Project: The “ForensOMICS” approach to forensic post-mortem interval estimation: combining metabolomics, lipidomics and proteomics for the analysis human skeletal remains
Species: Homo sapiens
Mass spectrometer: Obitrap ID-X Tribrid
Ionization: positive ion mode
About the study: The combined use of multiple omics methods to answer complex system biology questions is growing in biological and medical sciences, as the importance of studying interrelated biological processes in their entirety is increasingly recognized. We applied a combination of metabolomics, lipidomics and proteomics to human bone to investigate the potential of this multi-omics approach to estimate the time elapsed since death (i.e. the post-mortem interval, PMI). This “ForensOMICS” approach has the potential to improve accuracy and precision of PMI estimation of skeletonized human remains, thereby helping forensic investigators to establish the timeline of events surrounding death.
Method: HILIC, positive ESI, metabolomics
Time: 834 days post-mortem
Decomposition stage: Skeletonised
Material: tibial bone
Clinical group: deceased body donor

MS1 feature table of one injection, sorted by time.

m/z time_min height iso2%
271.1756 7.86 8.0e4 -
216.1700 7.86 7.1e4 -
611.3131 7.86 7.1e4 -
428.2495 7.86 4.9e4 -
329.1923 7.87 5.4e4 -
230.1604 7.88 1.5e5 -
118.0858 7.89 3.4e5 -
300.1545 7.89 1.1e5 -
240.1334 7.90 1.9e5 -
194.1169 7.90 1.6e5 -
258.1804 7.90 1.4e5 -
284.2058 7.90 8.5e4 -
335.1313 7.90 8.3e4 -
358.2074 7.90 6.5e4 -
296.1231 7.90 6.0e4 -
297.1546 7.90 5.9e4 -
253.0898 7.90 4.8e4 -
200.1387 7.91 2.2e5 -
328.2320 7.91 1.3e5 -
416.2848 7.91 1.1e5 -
548.3918 7.91 9.8e4 -
315.2130 7.91 9.1e4 -
460.3109 7.91 8.8e4 -
592.4181 7.91 7.0e4 -
592.3884 7.91 5.5e4 -
118.0858 7.92 2.9e5 -
286.1500 7.92 8.4e4 -
173.4624 7.92 7.7e4 -
147.0759 7.93 6.9e4 -
338.0492 7.94 8.2e4 -
285.0461 7.94 7.3e4 -
340.0466 7.94 7.2e4 -
713.0650 7.94 6.9e4 -
715.0621 7.94 6.3e4 -
287.0431 7.94 4.9e4 -
336.1907 7.96 7.2e4 -
131.0810 7.96 6.7e4 -
203.1245 7.96 5.6e4 -
142.0970 7.97 1.8e5 -
160.1205 7.97 1.5e5 -
100.0753 7.97 1.5e5 -
287.1341 7.97 8.2e4 -
534.3856 7.97 5.2e4 -
188.1387 7.97 5.1e4 -
315.1653 7.97 5.1e4 -
256.1758 7.98 5.6e4 -
285.1911 7.99 6.8e4 -
156.0763 7.99 5.0e4 -
228.1699 8.00 1.0e5 -
399.1980 8.00 7.8e4 -
229.1539 8.01 1.2e5 -
216.1700 8.01 8.6e4 -
721.5046 8.01 6.9e4 -
300.1657 8.01 6.5e4 -
504.3367 8.01 6.2e4 -
625.7269 8.01 5.9e4 -
798.4980 8.01 5.4e4 -
629.4689 8.01 5.4e4 -
578.4117 8.01 5.2e4 -
481.2603 8.01 5.1e4 -
585.4423 8.01 5.1e4 -
303.8828 8.02 9.3e4 -
196.1186 8.03 3.2e5 -
129.1018 8.03 2.0e5 -
200.1387 8.03 1.3e5 -
269.1712 8.03 1.2e5 -
259.1756 8.03 7.9e4 -
143.1174 8.03 7.4e4 -
393.2093 8.03 6.6e4 -
416.2246 8.03 6.0e4 -
349.1826 8.03 5.8e4 -
251.9919 8.03 5.7e4 -
793.0618 8.03 5.4e4 -
378.2114 8.03 5.1e4 -
651.4820 8.03 5.0e4 -
305.1561 8.03 4.9e4 -
563.7357 8.03 4.9e4 -
214.1655 8.03 4.9e4 -
140.0813 8.04 3.1e5 -
123.0548 8.04 2.3e5 -
229.1652 8.04 9.5e4 -
281.1577 8.04 8.7e4 -
295.9556 8.04 7.1e4 -
159.1123 8.05 5.5e4 -
570.2869 8.06 5.8e4 -
468.2807 8.07 7.8e4 -
311.1816 8.07 5.3e4 -
297.1315 8.08 7.3e4 -
153.0653 8.08 5.1e4 -
271.1756 8.09 1.5e5 -
309.1315 8.09 1.3e5 -
330.2125 8.09 9.9e4 -
735.9834 8.09 9.5e4 -
448.1583 8.09 5.9e4 -
247.1102 8.09 5.0e4 -
603.9049 8.10 5.5e4 -
410.2028 8.11 8.9e4 -
201.1227 8.11 6.4e4 -
112.8952 8.11 5.4e4 -
422.1430 8.11 5.2e4 -
409.1829 8.12 2.6e5 -
274.8724 8.12 2.4e5 -
453.2088 8.12 2.3e5 -
365.1568 8.12 2.3e5 -
166.0856 8.12 2.2e5 -
497.2349 8.12 2.0e5 -
158.1169 8.12 1.7e5 -
541.2607 8.12 1.6e5 -
120.0803 8.12 1.2e5 -
384.1874 8.12 1.2e5 -
680.4085 8.12 1.1e5 -
585.2871 8.12 1.0e5 -
233.0777 8.12 9.9e4 -
658.3963 8.12 9.9e4 -
702.4217 8.12 9.3e4 -
669.9442 8.12 8.9e4 -
746.4485 8.12 8.1e4 -
629.3126 8.12 8.1e4 -
713.9705 8.12 8.0e4 -
710.4189 8.12 7.9e4 -
757.9965 8.12 7.8e4 -
241.9972 8.12 7.7e4 -
190.9112 8.12 7.6e4 -
790.4748 8.12 7.3e4 -
262.1864 8.12 7.1e4 -
812.9883 8.12 7.0e4 -
673.3383 8.12 7.0e4 -
724.4350 8.12 6.2e4 -
717.3656 8.12 6.2e4 -
736.4854 8.12 6.2e4 -
581.8919 8.12 6.1e4 -
691.9576 8.12 5.9e4 -
124.9222 8.12 5.9e4 -
835.0015 8.12 5.7e4 -
780.5111 8.12 5.6e4 -
969.6467 8.12 5.6e4 -
925.6202 8.12 4.9e4 -
458.7692 8.13 1.2e5 -
636.3829 8.13 9.1e4 -
647.9310 8.13 8.2e4 -
610.7170 8.13 6.6e4 -
559.8790 8.13 5.9e4 -
526.7559 8.14 1.7e5 -
542.7299 8.14 1.6e5 -
313.8514 8.14 1.5e5 -
146.1048 8.14 1.5e5 -
292.8444 8.14 1.3e5 -
625.9179 8.14 8.4e4 -
208.8833 8.14 8.0e4 -
544.7282 8.14 8.0e4 -
768.4606 8.14 7.3e4 -
626.6905 8.14 5.9e4 -
655.9287 8.14 5.4e4 -
460.7677 8.14 5.2e4 -
122.9240 8.15 3.0e5 -
442.7951 8.15 1.2e5 -
358.8339 8.15 8.5e4 -
694.6783 8.15 7.0e4 -
528.7540 8.15 7.0e4 -
129.0847 8.15 6.4e4 -
212.0789 8.15 5.3e4 -
354.8157 8.15 5.1e4 -
277.1039 8.16 9.7e4 -
510.7822 8.16 8.2e4 -
126.0657 8.16 7.2e4 -
264.8436 8.16 6.3e4 -
276.8704 8.16 6.2e4 -
268.1049 8.16 5.9e4 -
666.3931 8.16 5.6e4 -
444.7934 8.16 5.3e4 -
612.7152 8.16 4.9e4 -
323.1471 8.16 4.9e4 -
280.1049 8.18 3.2e5 -
321.1301 8.18 1.3e5 -
173.4621 8.18 1.1e5 -
491.2368 8.18 9.8e4 -
394.1845 8.18 7.6e4 -
368.1691 8.18 6.4e4 -
307.1157 8.18 5.7e4 -
299.2068 8.18 5.5e4 -
230.1491 8.18 5.3e4 -
780.0092 8.18 5.1e4 -
337.1626 8.19 8.6e4 -
356.2284 8.19 8.0e4 -
141.9580 8.19 7.7e4 -
453.2814 8.19 6.5e4 -
188.0699 8.19 6.5e4 -
611.0521 8.19 5.8e4 -
315.2130 8.19 5.5e4 -
495.2554 8.19 5.4e4 -
258.8985 8.19 5.4e4 -
709.9451 8.19 5.1e4 -
670.4463 8.19 5.1e4 -
327.2130 8.19 5.0e4 -
297.1314 8.20 6.7e4 -
455.2240 8.20 5.5e4 -
327.1766 8.23 1.1e5 -
364.1972 8.23 9.6e4 -
300.2008 8.23 7.3e4 -
368.2289 8.23 6.2e4 -
386.2386 8.23 6.0e4 -
414.1978 8.24 8.3e4 -
230.1604 8.25 2.3e5 -
410.2029 8.25 1.7e5 -
481.2396 8.26 1.6e5 -
212.1387 8.26 1.3e5 -
146.0919 8.26 7.1e4 -
410.2506 8.27 7.3e4 -
352.1970 8.27 6.6e4 -
548.7266 8.27 6.3e4 -
328.1607 8.27 5.6e4 -
372.2352 8.28 5.6e4 -
313.1974 8.30 2.4e5 -
169.0966 8.30 1.4e5 -
250.1642 8.30 7.2e4 -
141.1017 8.30 6.1e4 -
208.1050 8.31 8.0e4 -
114.0909 8.32 2.8e5 -
286.1753 8.32 2.8e5 -
141.0766 8.32 1.1e5 -
306.8917 8.32 1.1e5 -
173.4624 8.32 8.3e4 -
303.8828 8.32 7.8e4 -
308.8873 8.32 5.7e4 -
527.4013 8.33 2.2e5 -
216.1335 8.33 2.2e5 -
301.1973 8.33 1.4e5 -
577.7424 8.33 9.1e4 -
563.0668 8.33 8.8e4 -
948.7172 8.33 8.3e4 -
857.5966 8.33 7.7e4 -
328.2320 8.33 7.3e4 -
696.4359 8.33 6.4e4 -
695.3450 8.33 6.3e4 -
596.7107 8.33 6.1e4 -
902.1242 8.33 5.8e4 -
682.9976 8.33 5.5e4 -
879.6094 8.33 5.2e4 -
797.9975 8.33 5.1e4 -
242.1604 8.34 2.1e5 -
117.1381 8.34 1.8e5 -
144.1221 8.34 1.4e5 -
733.5165 8.34 1.3e5 -
426.1978 8.34 8.6e4 -
524.3730 8.34 5.8e4 -
144.0858 8.34 5.4e4 -
238.1153 8.34 5.3e4 -
814.5745 8.34 5.1e4 -
349.8913 8.35 5.2e4 -
571.3435 8.36 1.8e5 -
254.1602 8.36 1.4e5 -
143.6141 8.36 1.2e5 -
144.5901 8.36 1.2e5 -
406.2189 8.36 1.1e5 -
309.1776 8.36 4.9e4 -
202.1543 8.37 3.4e5 -
166.0832 8.37 2.1e5 -
119.0890 8.37 1.7e5 -
287.1956 8.37 1.5e5 -
106.0858 8.37 1.5e5 -
342.2125 8.37 8.1e4 -
368.2287 8.37 7.4e4 -
284.2059 8.37 6.5e4 -
366.9934 8.37 5.6e4 -
301.1860 8.39 7.9e4 -
608.3837 8.40 1.5e5 -
816.6393 8.40 8.2e4 -
687.9323 8.40 8.1e4 -
552.3508 8.40 7.8e4 -
665.9197 8.40 6.8e4 -
728.5874 8.40 6.7e4 -
539.0487 8.40 6.2e4 -
470.8108 8.40 5.0e4 -
261.1800 8.41 2.2e5 -
283.1618 8.41 1.4e5 -
176.1387 8.42 2.4e5 -
263.0079 8.42 6.0e4 -
521.7714 8.42 4.9e4 -
173.4594 8.43 2.7e5 -
117.7253 8.44 1.6e5 -
118.4479 8.44 1.5e5 -
463.1905 8.44 1.5e5 -
548.3920 8.44 5.0e4 -
271.1755 8.45 2.5e5 -
226.1541 8.45 2.0e5 -
118.4503 8.45 1.3e5 -
835.5843 8.45 1.2e5 -
117.7228 8.45 1.1e5 -
156.0415 8.45 1.1e5 -
643.4048 8.45 9.3e4 -
687.4308 8.45 8.7e4 -
775.4826 8.45 7.9e4 -
858.0994 8.45 7.7e4 -
709.9452 8.45 5.8e4 -
486.2661 8.45 5.0e4 -
372.2230 8.45 4.9e4 -
423.2743 8.45 4.9e4 -
118.1012 8.45 3.1e5 -
354.2128 8.45 2.1e5 -
130.0857 8.45 1.5e5 -
317.1921 8.45 1.2e5 -
118.0936 8.45 1.1e5 -
333.2234 8.45 1.0e5 -
538.0092 8.45 9.6e4 -
533.7170 8.45 8.9e4 -
372.2588 8.45 8.5e4 -
522.9995 8.45 8.3e4 -
535.9006 8.45 7.8e4 -
778.0434 8.45 7.7e4 -
293.1574 8.45 7.2e4 -
753.4697 8.45 6.6e4 -
555.3521 8.45 6.5e4 -
646.4681 8.45 6.1e4 -
401.2613 8.45 6.1e4 -
200.1135 8.48 3.2e5 -
593.4405 8.48 2.4e5 -
216.1448 8.48 1.7e5 -
376.1952 8.48 9.1e4 -
398.2388 8.48 6.4e4 -
439.2287 8.48 5.7e4 -
800.0565 8.48 5.4e4 -
814.5740 8.48 4.9e4 -
370.1718 8.50 9.2e4 -
755.5289 8.50 8.3e4 -
337.1860 8.51 1.5e5 -
512.2453 8.51 1.1e5 -
596.3029 8.51 9.6e4 -
222.1206 8.51 9.0e4 -
513.3859 8.51 8.9e4 -
581.7013 8.51 7.0e4 -
129.1017 8.51 6.9e4 -
301.1861 8.51 6.7e4 -
384.2350 8.51 6.3e4 -
205.0964 8.51 6.2e4 -
427.2656 8.51 5.6e4 -
578.0770 8.51 5.3e4 -
577.3654 8.51 5.1e4 -
200.1387 8.52 2.9e5 -
196.1050 8.52 6.4e4 -
173.4622 8.53 5.7e4 -
413.2502 8.54 8.7e4 -
244.1648 8.55 1.0e5 -
609.2975 8.56 8.8e4 -
412.2548 8.56 6.5e4 -
631.2793 8.56 4.9e4 -
538.2607 8.58 1.2e5 -
560.2423 8.58 5.3e4 -
512.3178 8.58 5.1e4 -
313.1973 8.59 1.1e5 -
583.2819 8.59 9.1e4 -
132.0763 8.59 6.1e4 -
416.2847 8.59 5.4e4 -
455.2714 8.59 5.3e4 -
145.0967 8.60 2.8e5 -
285.1912 8.60 1.0e5 -
423.2342 8.60 5.1e4 -
215.1383 8.61 6.2e4 -
315.2017 8.61 5.0e4 -
726.0204 8.62 2.5e5 -
342.2127 8.62 2.3e5 -
313.1860 8.62 2.0e5 -
287.1817 8.62 1.1e5 -
230.1240 8.62 9.8e4 -
441.2085 8.62 9.3e4 -
756.0306 8.62 8.5e4 -
510.3020 8.62 7.7e4 -
904.6902 8.62 7.0e4 -
130.0858 8.62 6.8e4 -
860.6643 8.62 6.7e4 -
487.2435 8.62 6.5e4 -
772.6118 8.62 5.3e4 -
797.9968 8.62 5.1e4 -
428.2493 8.62 5.0e4 -
265.1109 8.63 1.1e5 -
537.2654 8.63 8.9e4 -
364.1953 8.63 7.1e4 -
187.1435 8.63 5.7e4 -
440.2130 8.63 5.5e4 -
125.9858 8.65 8.8e4 -
271.1756 8.66 1.0e5 -
189.1227 8.66 6.9e4 -
293.1576 8.66 5.4e4 -
173.4591 8.67 1.1e5 -
267.1421 8.67 6.1e4 -
385.1715 8.68 5.0e4 -
241.1539 8.69 3.0e5 -
117.1018 8.69 1.9e5 -
100.0753 8.69 1.5e5 -
306.8921 8.71 1.0e5 -
320.1708 8.72 1.1e5 -
115.0862 8.72 6.3e4 -
172.1075 8.72 6.2e4 -
328.1969 8.73 1.7e5 -
350.1792 8.73 9.7e4 -
159.1123 8.73 9.6e4 -
257.1348 8.73 9.2e4 -
383.2285 8.73 8.7e4 -
538.2608 8.73 8.6e4 -
216.1336 8.73 7.6e4 -
779.4499 8.73 5.7e4 -
